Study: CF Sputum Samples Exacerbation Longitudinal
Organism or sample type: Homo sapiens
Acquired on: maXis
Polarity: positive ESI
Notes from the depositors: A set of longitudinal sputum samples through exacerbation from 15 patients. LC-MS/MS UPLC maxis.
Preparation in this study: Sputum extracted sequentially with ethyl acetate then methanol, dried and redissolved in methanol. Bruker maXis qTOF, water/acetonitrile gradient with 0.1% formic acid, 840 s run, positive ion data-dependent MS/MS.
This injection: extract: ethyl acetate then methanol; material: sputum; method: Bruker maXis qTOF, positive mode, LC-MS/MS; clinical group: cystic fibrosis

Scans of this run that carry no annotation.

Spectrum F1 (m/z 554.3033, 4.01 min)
120.0813,100  165.1034,61  276.1367,51  259.1082,48  248.1416,26  279.1729,24  277.1432,22  276.1804,22  242.0820,21  426.2535,16
389.2151,16  166.0914,15  197.1279,14  129.1036,14  417.2659,13  416.2827,13  242.1465,12  243.0848,12  136.0795,12  121.0857,11
231.1162,11  379.1239,11  430.8555,11  380.2912,10  214.1587,10  316.2079,10  195.1508,10  426.1878,10

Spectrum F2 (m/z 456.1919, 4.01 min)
406.6599,100  456.1933,62  377.6668,52  383.6600,44  407.6603,40  368.6673,39  130.0546,39  385.6542,37  407.1569,36  395.8590,32
369.1576,29  447.1815,29  398.7112,28  355.6778,27  376.6503,26  350.1161,26  365.8650,26  185.0672,25  308.9176,25  328.1368,25
322.6852,24  359.8888,24  436.7249,24  325.3218,24  358.3590,24  384.2133,24  403.4502,24  333.1325,23

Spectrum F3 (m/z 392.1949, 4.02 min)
335.6502,100  312.9156,76  256.1040,69  294.8990,69  270.1002,58  247.1061,56  348.6787,54  255.1577,53  241.1081,53  242.1104,53
327.1479,53  336.0777,51  291.9338,49  343.2114,49  385.1619,48  330.3982,47  384.1900,47  336.1543,47  341.6536,45  372.1923,45
146.1225,44  354.8996,44  292.9105,42  352.8721,42  170.0577,42  298.0626,42  350.8726,42  149.0241,40

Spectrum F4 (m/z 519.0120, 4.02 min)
442.5020,100  498.4940,76  357.8718,58  424.4746,58  427.8657,55  395.4827,54  508.4268,53  494.1460,53  321.3995,52  479.1714,51
480.5165,50  399.0530,47  244.1305,46  438.8569,43  91.0604,42  214.1208,41  433.9884,40  495.2482,40  507.6552,40  230.1597,38
351.8820,38  377.4169,38  462.3439,37  507.5010,37  230.1385,37  451.4894,37  374.3494,36  459.4556,36

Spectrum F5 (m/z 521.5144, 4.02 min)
169.0833,100  436.6500,98  495.0090,93  489.7715,90  499.0083,90  447.0161,89  500.4926,89  475.1709,85  480.4914,85  390.2287,84
457.2346,83  502.7123,83  441.7133,81  428.2569,80  391.9802,79  474.1479,79  492.2057,79  201.1007,78  388.8343,75  172.9717,74
413.2671,74  385.8887,73  424.4771,72  435.8644,72  486.8513,72  229.1421,70  236.0300,70  330.9711,70

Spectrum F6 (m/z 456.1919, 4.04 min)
456.1947,100  320.1535,81  405.1670,58  377.8539,56  380.1709,56  263.1414,52  334.6708,52  380.8969,49  384.1603,49  376.8178,48
357.6699,47  396.8575,47  368.6798,46  386.3932,46  155.1024,46  377.6721,46  385.6503,46  406.6595,45  454.2192,44  157.0691,44
366.3448,44  186.1328,43  388.2302,43  130.0668,42  226.1316,41  360.8158,41  389.8671,41  390.8383,41

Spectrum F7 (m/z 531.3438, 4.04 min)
215.1400,100  389.3839,66  420.2919,59  509.9806,59  498.4955,58  442.4916,56  129.1062,56  439.7914,56  527.4353,56  528.8449,50
120.0818,48  159.0935,48  357.9936,48  417.8800,48  136.0745,47  167.0888,47  388.4066,47  464.6876,45  476.8081,45  330.9276,44
185.1024,44  406.4860,44  418.3195,44  509.0148,44  370.2559,43  452.8883,43  227.1714,42  382.7090,42

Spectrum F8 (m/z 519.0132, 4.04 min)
451.4981,100  498.4821,50  485.2398,44  395.4737,35  381.2020,33  442.4929,33  418.3521,30  424.4752,28  378.7055,28  451.4680,28
202.0925,27  365.9107,27  475.8197,27  429.7945,27  507.4934,27  386.9763,26  410.7867,26  475.1885,26  408.0283,26  507.9961,26
471.9576,26  398.0796,25  460.7961,25  186.0921,24  214.1208,24  446.8436,24  427.8081,24  119.0828,23

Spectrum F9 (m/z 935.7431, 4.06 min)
458.2414,100  136.0769,55  636.2761,44  781.5508,44  447.3402,42  830.4357,42  299.1666,37  534.7921,36  318.1360,35  693.8642,35
838.6572,34  841.1315,34  430.2526,32  632.3580,30  803.4340,30  303.1383,28  480.2082,28  115.0391,27  820.1786,27  438.2276,26
754.2473,26  636.3464,24  460.2664,23  782.4357,23  654.3445,23  931.4264,23  762.7924,22  854.6747,22

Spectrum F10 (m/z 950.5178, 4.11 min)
729.4000,100  325.1926,47  714.7261,40  731.4374,39  543.3126,35  878.5838,35  492.7445,34  846.1606,32  246.9841,32  261.1243,32
845.1883,31  710.3009,31  769.7228,31  365.2066,29  876.1492,29  948.4373,29  416.2664,28  489.7374,28  318.1431,28  600.8347,28
490.7497,27  540.3893,27  622.0392,27  730.3980,27  762.6770,27  889.0325,27  947.0388,27  615.3254,26

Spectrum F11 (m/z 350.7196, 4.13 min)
201.1257,100  229.1258,50  317.3839,39  282.9118,30  270.9368,28  296.9332,28  311.9191,22  292.8867,22  294.6946,21  120.0818,21
128.9751,21  271.9401,21  262.9154,20  324.1885,20  242.1661,19  226.9164,19  299.9087,19  309.3865,19  149.0553,18  175.0273,18
267.8890,18  269.1870,18  304.9776,18  197.1356,18  232.1173,18  232.1901,18  183.1149,17  256.1091,17

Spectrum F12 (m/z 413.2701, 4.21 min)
370.8855,100  352.8756,95  334.8664,46  350.8825,43  189.0220,37  368.8845,37  310.3745,34  227.9038,34  236.9236,34  285.8585,32
297.9008,32  330.9023,32  211.9915,31  306.9131,30  329.8930,30  236.0452,29  336.8718,29  275.8828,28  335.8640,28  387.8460,28
312.9111,28  349.8541,28  306.8782,27  324.2279,27  363.1635,27  367.9732,26  290.8976,26  328.8420,26

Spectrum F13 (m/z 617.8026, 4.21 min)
215.1676,100  95.0244,90  578.9631,86  609.2449,86  216.1028,83  502.8398,83  457.7891,80  428.3475,75  542.5567,75  338.2044,73
378.0977,72  582.7380,70  539.7696,69  447.4833,66  542.8580,66  526.8276,65  185.1349,64  387.8420,64  175.1352,61  476.1217,61
569.8006,61  594.1749,61  468.9790,60  233.1646,59  358.1744,59  471.2056,59  484.8027,59  282.1892,58

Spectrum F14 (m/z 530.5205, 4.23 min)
507.4938,100  498.4933,67  231.9870,66  433.3170,60  489.4808,56  276.9250,55  397.3612,53  403.8420,52  480.4960,52  442.4791,52
430.5292,50  312.9027,48  437.4905,48  174.9298,47  396.8535,44  434.8553,44  445.4144,44  407.8876,44  418.4416,44  424.1892,44
471.3007,43  499.5002,43  425.4896,42  448.9538,42  456.2319,42  455.1486,41  188.0710,40  398.3973,40

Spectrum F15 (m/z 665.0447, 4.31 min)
173.1315,100  201.1253,68  288.1525,38  429.3036,32  442.2777,32  591.3568,28  384.7207,27  631.3608,27  562.1730,26  599.7717,26
571.8357,25  579.3127,25  601.8352,25  358.7132,24  659.3758,23  114.0933,23  199.7679,22  244.1368,22  591.4420,22  531.2908,21
367.0956,21  606.3256,21  486.3113,20  587.3206,20  215.1401,20  393.2499,20  362.1970,19  490.2737,19

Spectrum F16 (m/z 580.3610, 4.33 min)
580.3555,100  417.2456,62  130.1122,61  404.9547,61  201.0894,60  391.3539,55  414.3885,55  213.0447,54  502.2350,53  466.8309,52
578.2737,50  414.2346,49  459.0845,49  519.0498,49  343.1709,48  486.8250,48  493.8231,48  240.1356,48  120.0665,46  378.6939,45
399.0013,45  512.4059,45  456.8120,44  488.2443,44  229.1553,43  326.2414,43  515.2390,43  458.4238,42

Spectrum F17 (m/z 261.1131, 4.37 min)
236.9496,100  200.9270,87  218.9393,46  181.9856,46  170.9595,38  202.9266,30  206.8793,29  122.0328,27  168.9245,26  257.8766,25
121.0039,25  178.9351,25  238.9462,25  229.9031,25  237.9440,24  106.9626,24  164.9725,24  96.9939,23  120.9776,23  119.9619,23
133.9788,22  134.9447,22  173.0057,22  219.9377,22  238.8944,22  243.9502,22  160.9918,22  202.8968,22

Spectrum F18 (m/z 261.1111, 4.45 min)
236.9485,100  218.9387,94  237.9479,63  182.9172,55  230.9353,55  101.9501,46  200.9285,42  133.9825,41  216.9278,40  134.9463,39
239.9352,39  188.9755,38  226.9074,37  248.9491,37  233.9699,37  143.9929,35  191.9391,35  220.9393,35  152.9264,33  199.9987,33
210.9178,33  104.0140,32  138.9896,32  165.9282,32  217.9352,31  234.9366,31  254.9614,31  174.9667,30

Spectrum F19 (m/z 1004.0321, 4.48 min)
944.0021,100  858.3499,42  645.7226,39  261.1211,39  850.5719,39  622.9678,36  892.1565,33  844.6503,32  801.3989,32  667.3599,30
911.4304,30  945.0399,29  560.7488,29  944.9949,29  777.6943,27  801.6299,27  821.6669,27  395.1901,26  676.3719,23  776.6679,23
946.0211,23  546.2902,21  409.2271,20  649.9635,20  957.5485,20  809.6569,19  919.8252,19  649.2077,18

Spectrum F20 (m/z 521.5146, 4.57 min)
498.4953,100  507.5009,98  325.4044,56  458.8244,51  387.8499,51  480.4841,49  404.8465,49  482.9859,48  376.9531,47  386.9998,47
441.1279,47  508.5044,47  458.0148,46  395.9739,46  491.3363,46  120.0818,45  388.8774,44  343.9123,43  371.3634,43  384.8846,42
498.9993,42  454.0029,41  474.1609,40  455.3184,39  367.3702,38  438.3568,37  469.8285,37  235.9382,36

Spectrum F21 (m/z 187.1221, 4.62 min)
161.9579,100  134.9801,71  130.9489,54  126.9691,53  116.9523,51  162.9726,50  125.9173,47  152.9526,47  156.9675,47  84.9652,45
184.9481,45  128.9864,42  134.0945,42  146.0864,42  130.0055,40  98.9599,39  100.9716,39  122.0218,38  134.9453,38  149.1209,37
105.9409,36  110.9730,35  115.9738,35  140.9581,35  153.9742,35  136.9372,34  174.9877,32  98.9896,32

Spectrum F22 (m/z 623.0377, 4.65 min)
623.0359,100  522.1376,63  298.1519,61  522.7972,59  511.9240,58  438.2734,53  388.8539,51  455.2675,51  493.1511,50  476.8124,50
498.8021,49  458.8287,47  543.2523,46  564.7855,46  423.8491,44  235.0037,42  484.2682,42  446.8184,41  153.0914,41  289.9682,41
257.9501,40  401.1868,40  540.0239,40  555.8676,37  415.2255,35  538.8314,33  524.7922,32  559.7831,31

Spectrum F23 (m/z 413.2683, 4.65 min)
370.8855,100  292.9066,58  368.8995,56  334.8658,53  310.9183,46  323.8947,44  316.8515,41  171.0766,41  371.8849,41  299.8864,37
324.8410,36  360.2641,36  273.8535,33  334.3323,33  299.9450,32  291.8692,30  300.8625,30  332.8710,30  329.3582,30  388.9074,30
352.8764,29  304.8439,29  197.0571,28  305.8819,28  351.1507,28  235.0464,27  302.8854,27  294.9065,27

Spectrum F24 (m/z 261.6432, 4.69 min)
200.9280,100  236.9466,99  254.9572,78  160.9868,70  202.9381,42  217.1075,41  187.0517,40  212.9430,38  186.9265,37  219.9222,37
202.9209,36  234.9509,36  135.0041,34  185.9211,32  142.9856,32  180.9563,31  255.1227,30  198.9418,30  143.9983,29  131.9072,28
126.9713,28  176.9017,28  212.9227,28  213.9199,28  218.9364,28  238.9528,28  109.0276,27  164.9323,27

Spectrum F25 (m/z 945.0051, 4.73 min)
435.2248,100  345.1942,89  199.1833,81  316.1477,80  774.6060,78  826.6147,69  945.0186,67  543.2476,61  300.1898,60  424.2794,60
807.2576,60  843.8292,58  778.7214,57  585.2100,55  821.6555,55  859.0322,53  298.0970,52  798.6181,52  319.2303,51  767.6702,48
780.9778,48  500.7687,46  748.1979,46  813.7053,46  488.2135,45  617.3129,45  889.6200,45  321.9028,43

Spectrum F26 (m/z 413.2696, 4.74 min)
352.8786,100  370.8863,84  318.8499,48  275.8993,40  368.8880,36  274.8960,33  163.1530,32  290.9383,30  316.8466,30  350.8822,30
354.8744,30  223.1844,29  283.8700,28  263.8844,27  328.9791,27  359.2562,27  402.8668,26  342.9534,26  333.3651,25  372.8837,25
386.9059,25  295.0056,24  321.3865,24  269.9320,24  312.9217,23  129.1130,22  314.8666,22  353.8972,22

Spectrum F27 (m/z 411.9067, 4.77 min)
370.8885,100  352.8779,79  334.8649,48  316.8504,45  121.0849,30  350.8686,30  199.9283,29  343.2446,27  275.8927,25  299.8347,24
310.9300,24  256.8845,24  100.9936,24  358.8828,24  317.1996,23  159.0508,23  271.1891,22  318.3739,22  169.0833,22  181.0792,22
351.8708,22  238.2550,22  307.1816,21  355.8767,21  307.9250,21  328.8889,21  253.0322,20  276.8878,20

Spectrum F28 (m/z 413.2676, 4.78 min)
370.8820,100  316.8502,87  334.8585,81  352.8820,68  285.0750,64  306.8573,64  354.8867,62  295.9190,62  316.3884,62  203.9186,61
295.1954,60  348.8869,60  326.0150,57  299.9071,56  333.8727,56  352.3601,56  304.3245,55  260.1315,52  340.8925,50  389.8946,50
353.8747,50  284.8802,48  313.9153,47  348.8609,47  351.9567,47  368.8960,47  221.1109,46  300.8971,46

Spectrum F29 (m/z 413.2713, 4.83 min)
370.8903,100  352.8769,83  316.8487,77  350.8844,64  368.8902,56  267.9802,52  344.4218,51  353.3882,48  359.8826,46  327.8755,46
355.8901,46  299.9174,45  310.9074,44  116.9338,43  312.8900,43  372.8706,42  327.1803,42  339.8938,41  388.8954,40  313.9258,39
318.8460,39  254.8875,38  292.9031,38  370.8113,36  352.1994,36  314.8683,35  270.9302,34  372.8924,34

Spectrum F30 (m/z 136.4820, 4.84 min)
133.9781,100  134.9440,88  106.0639,55  121.0874,53  122.0548,53  107.0541,46  116.9289,40  120.9426,40  128.9864,39  120.0818,36
128.9073,28  121.9405,15

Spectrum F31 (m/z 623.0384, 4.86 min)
623.0474,100  540.0148,87  494.4822,73  508.3101,68  350.8599,63  347.9470,62  478.9922,58  489.9521,57  225.1212,56  447.8623,55
490.0798,55  120.0818,53  477.9883,50  477.8734,48  474.7765,47  446.8647,46  449.7005,46  223.1190,45  425.8345,44  211.1694,43
456.7634,42  413.9794,39  562.8290,39  396.8892,37  520.8333,36  368.8709,35  161.0247,34  458.7136,34

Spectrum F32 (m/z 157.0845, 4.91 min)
133.9793,100  116.9324,64  120.9273,51  142.9869,40  106.9668,37  115.9695,33  134.9417,30  134.9833,27  122.9491,25  138.9510,25
97.9607,23  140.9581,21  109.1419,16  150.9590,8

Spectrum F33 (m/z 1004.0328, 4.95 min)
944.0000,100  944.9933,51  135.0041,33  752.0461,30  774.6171,30  455.8027,26  231.0664,25  263.1607,25  939.8210,25  1001.5963,25
834.6046,24  866.6671,24  949.8168,24  373.2874,23  685.1995,23  817.6784,21  884.6703,21  944.2068,21  187.1453,21  344.1744,20
944.1334,19  949.0441,19  316.1300,18  1002.4846,16  774.7168,15  944.6044,15  676.7756,14  773.2883,14

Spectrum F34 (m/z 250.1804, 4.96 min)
182.9372,100  200.9483,96  187.9291,70  217.9146,68  117.9994,66  230.9147,66  209.9417,62  221.9315,60  186.9238,58  181.9233,57
146.9199,56  198.9207,54  166.9407,54  148.9897,52  207.9541,52  224.8883,52  216.9403,51  187.7737,50  191.9832,50  194.9062,50
212.9285,49  220.9423,47  187.0734,45  170.0110,43  192.9717,43  152.9560,42  168.9384,42  175.9289,42

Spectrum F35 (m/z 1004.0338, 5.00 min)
944.0011,100  944.9916,39  216.1291,25  839.8275,24  901.2866,24  126.0602,21  323.1573,20  357.1732,19  997.0225,19  859.6098,18
944.8062,18  245.0861,16  827.2213,16  860.6254,16  744.7017,15  897.6696,14  792.6340,13  563.3155,12  893.6551,11  563.9722,11
952.6403,11  949.6083,10  135.0018,9  886.7789,9  846.7164,7  564.5112,6  561.2296,6  944.4637,6

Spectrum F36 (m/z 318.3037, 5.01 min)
132.1033,100  318.3001,84  114.0910,65  274.2782,56  150.1154,49  194.9115,42  134.9448,34  106.0864,29  278.9104,28  130.0862,27
180.9480,26  242.2476,26  246.0373,23  244.8463,22  230.9635,22  148.0995,22  230.9303,21  258.8940,21  152.9501,21  280.9069,20
173.0188,20  176.8990,20  256.2611,20  115.0946,19  160.9994,19  260.9041,19  266.9419,19  154.9116,18

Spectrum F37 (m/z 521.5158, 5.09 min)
498.4952,100  465.8166,50  410.2745,46  341.9774,45  499.4958,43  404.4862,41  435.5279,41  457.4017,41  405.4955,41  340.8411,40
453.5027,40  457.9722,39  451.4934,39  442.4938,38  501.1919,38  314.7056,37  480.4829,37  519.3015,37  391.0233,36  424.4844,35
456.8017,35  470.3333,35  507.6597,34  433.4785,33  445.9060,33  456.8358,33  386.8471,32  441.0778,31

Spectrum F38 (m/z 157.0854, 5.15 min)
142.9850,100  134.9447,58  135.9446,52  106.9615,42  133.9793,41  135.0989,38  152.9505,35  134.9808,34  154.9512,33  105.0680,30
120.9404,29  136.9372,29  100.9536,25  116.9317,25  137.9662,18  115.9202,18  137.0630,16  138.1533,15  154.1619,4

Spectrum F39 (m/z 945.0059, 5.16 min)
944.9938,100  638.2756,71  648.7413,70  767.6647,67  357.2409,66  443.3880,64  222.1035,62  581.3743,61  424.3778,57  758.0726,56
199.1833,55  685.3401,54  107.9641,52  422.8254,51  652.7571,51  789.2029,51  423.3657,47  776.2076,47  688.7727,46  773.8363,46
258.1388,45  441.3955,45  779.9048,44  939.7479,44  794.6748,43  283.1361,41  306.1012,40  852.6569,39

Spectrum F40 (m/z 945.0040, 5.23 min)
510.2908,100  676.4030,83  168.0626,71  944.9988,70  812.1279,65  428.1910,64  588.3049,60  802.6332,56  840.4448,56  906.4802,56
813.8188,54  596.4182,48  607.2178,45  842.0899,45  761.6715,39  695.3328,31  751.6587,30  808.7681,30  601.2836,24  930.5883,24
922.1202,21  110.0733,20

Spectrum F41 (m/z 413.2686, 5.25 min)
370.8822,100  314.8590,96  274.8959,93  300.8638,75  340.3673,73  368.8926,72  291.9236,70  320.8930,66  332.8626,65  314.3844,59
134.9417,57  351.8634,55  251.1268,52  260.9217,52  330.8516,52  356.8648,52  296.8647,51  116.0681,50  140.9581,50  347.8876,50
352.8763,49  256.8996,47  229.0831,46  313.3372,46  280.3101,45  367.3626,44  163.1454,43  316.8603,43

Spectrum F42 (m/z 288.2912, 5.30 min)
97.9902,100  143.0379,69  221.9329,62  242.9348,62  212.9314,61  132.9355,58  174.9088,58  252.9372,56  228.9264,55  216.9228,54
222.9288,53  239.9383,53  250.8903,52  171.9315,51  220.8831,51  196.9118,50  223.8836,50  106.0885,48  223.9432,43  227.9218,43
232.9975,43  208.1436,42  280.9369,41  198.9334,40  255.9212,38  135.0573,36  139.0061,35  228.8963,35

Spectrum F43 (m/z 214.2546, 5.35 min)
133.9803,100  142.9856,61  193.9516,60  98.0060,58  124.9721,55  134.9460,55  201.9426,55  97.9567,53  192.9468,53  156.9694,51
200.9527,48  191.9418,47  155.0057,45  182.9426,44  164.9655,43  101.9821,41  125.9374,41  120.9404,41  111.0128,40  122.9579,39
146.9995,35  160.9363,34  183.0880,34  190.9065,33  106.9573,32  176.9731,32  174.9720,20  194.9118,11

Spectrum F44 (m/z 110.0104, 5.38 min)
98.9639,100

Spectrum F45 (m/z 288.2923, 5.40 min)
239.9440,100  204.9117,57  106.0885,56  140.9581,56  242.9441,56  168.9177,55  235.9627,54  264.9200,52  210.9120,51  206.9766,50
237.8834,50  244.2612,50  110.9751,48  198.9165,48  238.9374,48  216.9181,46  271.2939,45  202.9166,45  203.9158,44  189.9562,41
228.8963,40  246.9091,40  234.9489,38  242.9230,38  288.2931,38  200.9257,36  121.1068,35  187.0734,34

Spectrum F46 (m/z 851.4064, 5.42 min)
437.1982,100  438.2018,34  695.6897,18  120.0799,17  558.3055,17  658.0508,17  358.1631,15  543.7905,15  222.1390,14  137.0094,14
721.1732,14  228.1833,13  439.1959,13  641.8606,13  658.1733,12  691.7426,12  630.3261,12  718.7114,12  735.7080,12  744.8918,12
580.9857,12  663.7299,12  807.9962,12  644.0558,11  766.3859,11  742.7315,11  849.3651,11  808.0494,10

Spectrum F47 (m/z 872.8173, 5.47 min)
343.2046,100  306.1532,63  534.7967,57  104.0531,54  715.1731,47  250.1312,45  617.3475,41  570.3015,38  848.9997,38  729.3251,37
464.2470,37  616.3629,35  215.1398,35  308.1472,34  130.0532,34  631.8310,33  189.0715,32  637.8483,32  789.3875,32  187.1415,31
344.2073,31  161.0752,31  626.3103,31  478.3434,30  606.3942,30  796.4655,30  833.4953,30  249.1278,30

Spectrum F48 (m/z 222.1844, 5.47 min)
158.9716,100  176.9777,98  122.9503,87  101.9498,74  124.1148,52  137.9662,50  113.9403,46  174.9799,46  201.9313,46  149.9459,46
138.9333,45  135.9631,43  216.9315,43  135.9422,43  116.9318,42  150.9541,42  138.9589,41  153.9545,41  97.9902,40  116.9489,40
152.9547,37  125.9887,37  119.9008,36  176.9281,36  134.9486,33  198.8969,31  191.9363,31  156.9744,29

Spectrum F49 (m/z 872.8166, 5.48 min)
343.1986,100  462.2565,67  306.1534,64  215.1384,60  189.0711,56  738.9451,42  463.2558,36  575.3359,33  308.1448,28  695.2016,26
104.0580,26  872.8060,26  774.9218,24  276.1440,24  104.0952,23  118.0877,23  344.2021,23  793.4634,23  700.1851,22  809.4587,22
566.8210,22  723.4330,21  768.6685,21  217.0811,20  249.1252,20  709.4101,20  790.7933,20  307.1517,19

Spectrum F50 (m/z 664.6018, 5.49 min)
187.1472,100  343.2042,51  590.2519,33  527.8193,30  464.7777,30  601.2543,27  559.7737,27  526.8002,27  533.2651,25  555.7737,25
526.1517,24  458.7860,23  614.7936,23  215.1399,23  130.1258,22  525.8231,22  216.1379,22  618.7626,22  492.8329,21  660.6161,21
120.0796,20  345.2053,20  242.1543,20  545.7879,20  209.0951,19  309.9258,19  326.2019,19  515.0358,19

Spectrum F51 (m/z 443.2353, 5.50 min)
443.2379,100  349.0170,26  201.0950,26  244.8681,25  369.9189,25  363.8844,22  399.1763,22  169.0108,22  203.0641,22  246.8934,21
396.8179,20  250.9597,19  314.3350,19  337.8495,19  290.9077,18  318.3668,18  296.9127,18  353.1675,18  342.8871,17  332.8928,17
350.9493,17  320.9037,16  186.9292,16  343.2409,16  264.9815,15  303.1938,15  215.9946,15  248.9208,14
